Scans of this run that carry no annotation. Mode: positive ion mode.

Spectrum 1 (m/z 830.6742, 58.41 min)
Abundant at m/z 183.9253	631.7538	645.7147	771.6448	772.7016	787.6907	812.8040.
Less abundant at m/z 470.3522	647.5920	689.6624.

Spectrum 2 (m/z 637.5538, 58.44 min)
Abundant at m/z 307.3066	619.6165.
Less abundant at m/z 581.3490.
Low abundance at m/z 289.2777	305.2913	311.3043	545.6368	563.6770	579.7054	601.6695.

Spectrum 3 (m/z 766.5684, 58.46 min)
Abundant at m/z 378.3152	707.5902.
Less abundant at m/z 184.0081	389.3547	390.3194	611.6112	625.6453	748.6541.
Low abundance at m/z 377.3800	406.3493.

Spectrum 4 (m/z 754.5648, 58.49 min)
Abundant at m/z 392.3551	393.3489	394.3238	613.6241.
Less abundant at m/z 361.3054	362.3010	363.2917	736.6649.
Low abundance at m/z 390.2974	735.6783.

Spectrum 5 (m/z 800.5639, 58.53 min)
Abundant at m/z 184.0734.
Less abundant at m/z 164.0084	659.5378	757.5143.
Low abundance at m/z 120.9661	185.0770	186.0777	307.2996	489.2379	637.5562.

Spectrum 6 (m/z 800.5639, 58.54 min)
Abundant at m/z 757.6322.
Less abundant at m/z 184.0351	659.6881.
Low abundance at m/z 185.0187	414.3444	489.3182	507.3671	658.7881	677.6802	758.4126.

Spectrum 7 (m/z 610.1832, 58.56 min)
Abundant at m/z 221.0844	355.0701.
Less abundant at m/z 149.0448	239.0950	266.9990	281.0512	285.0097	299.0618	400.9845	415.0369.

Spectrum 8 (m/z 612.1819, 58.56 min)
Abundant at m/z 221.0844	355.0701	356.0707	357.0677.
Less abundant at m/z 149.0448	223.0808	281.0515	285.0097	287.0072	402.9829.

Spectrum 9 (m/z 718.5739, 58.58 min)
Abundant at m/z 184.0261.
Less abundant at m/z 379.3030	577.6159.
Low abundance at m/z 339.3066	340.3759	378.3151	380.3208	478.4111	563.7099	700.6533.

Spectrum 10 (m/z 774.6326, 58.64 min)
Abundant at m/z 184.0469	731.6429.
Less abundant at m/z 185.0108.
Low abundance at m/z 186.0244	414.4294	633.6289	651.6703.

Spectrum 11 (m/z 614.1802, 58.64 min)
Abundant at m/z 357.0676	358.0677	359.0657.
Less abundant at m/z 149.0448	221.0842	223.0807	283.0484	287.0067	355.0702	356.0706.

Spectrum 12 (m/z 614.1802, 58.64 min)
Abundant at m/z 357.1348	358.1123	359.1366.
Less abundant at m/z 355.1242	356.1224.
Low abundance at m/z 283.0655	373.2414	375.1849	581.2107	597.1955.

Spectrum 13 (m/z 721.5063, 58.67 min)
Abundant at m/z 184.0324.
Less abundant at m/z 185.0780	580.7092	581.7391.
Low abundance at m/z 186.0636	483.5867	579.7297	663.4912	705.6866.

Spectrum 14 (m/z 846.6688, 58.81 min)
Abundant at m/z 705.6543	787.6458	788.6641.
Less abundant at m/z 661.6537.
Low abundance at m/z 184.0681	659.7677	660.7435	663.7195	786.5430	846.6798.

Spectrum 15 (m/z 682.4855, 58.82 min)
Abundant at m/z 537.8680	558.4688	559.6110	664.6870	665.6049.
Less abundant at m/z 311.3543	536.9163	539.3224	584.6100	623.5883.

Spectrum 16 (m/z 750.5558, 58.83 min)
Abundant at m/z 164.0082	184.0733	185.0769	186.0775	707.4985.
Less abundant at m/z 120.9661	387.2888	609.5765.
Low abundance at m/z 587.5413	607.5581.

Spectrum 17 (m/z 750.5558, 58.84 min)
Abundant at m/z 607.7009	609.6832	707.6191.
Less abundant at m/z 184.0224	185.0264	364.3180	387.3718	390.3017	608.7317.
Low abundance at m/z 732.7836.

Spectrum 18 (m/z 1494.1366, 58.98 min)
Abundant at m/z 605.6050	606.7195	746.6677	747.6976	748.7407.
Less abundant at m/z 607.6569	720.6412	721.8472	773.7633	788.7908.

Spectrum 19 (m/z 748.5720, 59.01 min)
Abundant at m/z 607.6667.
Less abundant at m/z 184.0190	606.7374.
Low abundance at m/z 185.0144	605.6813.

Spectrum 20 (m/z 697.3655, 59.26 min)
Abundant at m/z 323.3105	340.0203	680.2945.
Less abundant at m/z 305.3149.
Low abundance at m/z 151.0699	209.2488	678.1443	678.9100.

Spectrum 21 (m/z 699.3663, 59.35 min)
Abundant at m/z 323.3100	682.4880.
Less abundant at m/z 340.0793	341.0690	342.0997	680.7582	681.6747.
Low abundance at m/z 222.1927	296.2436	306.3709.

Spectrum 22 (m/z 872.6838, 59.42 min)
Abundant at m/z 309.3492	687.7180	731.7449	813.7025	814.7938	854.6418.
Less abundant at m/z 184.0912	464.5170	812.8099	855.6554.

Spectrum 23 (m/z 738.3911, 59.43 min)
Abundant at m/z 164.0084	294.3156	695.4988.
Less abundant at m/z 120.9661	184.0735	295.3190	575.5402	597.5229.
Low abundance at m/z 293.2838	441.2380.

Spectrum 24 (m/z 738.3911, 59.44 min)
Abundant at m/z 695.5652.
Low abundance at m/z 163.9798	294.2620	295.3014	378.2917	400.3360	414.3370	575.6897	597.6822	615.6542.

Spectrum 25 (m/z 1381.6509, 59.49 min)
Abundant at m/z 810.7756	815.8152	911.7177	934.8608	1015.7084	1085.2172	1195.0558	1238.2130	1281.4030	1308.1431.

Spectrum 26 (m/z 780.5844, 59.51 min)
Abundant at m/z 392.3834	393.3857	418.4047	639.6958	721.6326.
Less abundant at m/z 387.3540	388.3716	390.3676	394.3666	762.6994.

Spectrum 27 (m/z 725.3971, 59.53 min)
Abundant at m/z 364.3249	365.2750	600.6624	601.6596	627.6149	666.5401	681.6051	682.6122.
Less abundant at m/z 361.3134	707.6702.

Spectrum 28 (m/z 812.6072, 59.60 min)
Abundant at m/z 146.9818	184.0734	606.5536	628.5351.
Less abundant at m/z 207.9982	605.5509	607.5576	629.5389	752.5273.
Low abundance at m/z 627.5314.

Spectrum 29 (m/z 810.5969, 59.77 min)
Abundant at m/z 146.9820	184.0737	605.5513	627.5326.
Less abundant at m/z 751.5250	810.6050.
Low abundance at m/z 95.0853	265.2529	467.2541	469.2693.

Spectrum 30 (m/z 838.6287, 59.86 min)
Abundant at m/z 183.9977	653.6763	779.6909.
Less abundant at m/z 655.6808	778.7402.
Low abundance at m/z 654.6738	756.6226	777.7300	780.7073	791.6807.

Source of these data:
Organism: Homo sapiens
Acquired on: LTQ Orbitrap Velos
Material: Calu-3 2B4 cells
Time: 3 hours
Method: lipidomics, positive mode
Treatment: MERS-CoV expressing RFP infection
Project: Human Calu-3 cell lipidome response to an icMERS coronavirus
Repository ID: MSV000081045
